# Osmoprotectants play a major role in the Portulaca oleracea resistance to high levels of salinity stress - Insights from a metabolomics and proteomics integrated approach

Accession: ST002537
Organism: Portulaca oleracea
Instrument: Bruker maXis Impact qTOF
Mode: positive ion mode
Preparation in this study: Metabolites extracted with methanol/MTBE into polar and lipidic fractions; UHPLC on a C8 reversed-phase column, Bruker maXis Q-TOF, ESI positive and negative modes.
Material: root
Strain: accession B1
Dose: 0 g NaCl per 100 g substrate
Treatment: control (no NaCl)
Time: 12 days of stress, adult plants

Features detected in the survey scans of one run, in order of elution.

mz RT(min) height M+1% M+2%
809.6 14.57 1.1e3 - -
838.6 14.57 9.2e2 - -
378.9 14.58 9.4e2 - -
720.2 14.58 1.3e3 - -
654.3 14.59 9.4e2 - -
362.9 14.60 1.2e3 - -
899.7 14.61 1.8e3 75 -
505.9 14.61 8.3e2 - -
430.9 14.61 8.2e2 - -
917.7 14.62 1.4e3 - -
1013.2 14.63 8.9e2 - -
409.4 14.63 1.1e3 - -
299.3 14.64 9.1e2 - -
983.7 14.64 8.9e2 - -
954.7 14.65 9.2e2 - -
759.2 14.66 1.1e3 - -
816.9 14.66 9.4e2 - -
327.2 14.67 1.5e3 - -
339.3 14.67 1.3e3 - -
925.7 14.68 9.4e2 - -
955.2 14.68 9.3e2 - -
535.5 14.68 1.2e3 - -
307.2 14.69 2.1e3 - -
797.7 14.70 8.6e2 - -
285.0 14.71 1.4e3 - -
557.5 14.72 9.5e2 - -
836.3 14.72 8.7e2 - -
433.3 14.73 8.8e2 - -
875.0 14.73 8.8e2 - -
491.8 14.73 1.0e3 - -
907.8 14.73 8.1e2 - -
362.9 14.74 1.4e3 - -
482.4 14.74 8.6e2 - -
285.0 14.75 1.7e3 - -
856.7 14.75 1.1e3 - -
307.2 14.76 2.0e3 - -
739.5 14.76 9.2e2 - -
722.5 14.76 9.1e2 - -
897.1 14.76 8.2e2 - -
409.4 14.77 1.2e3 - -
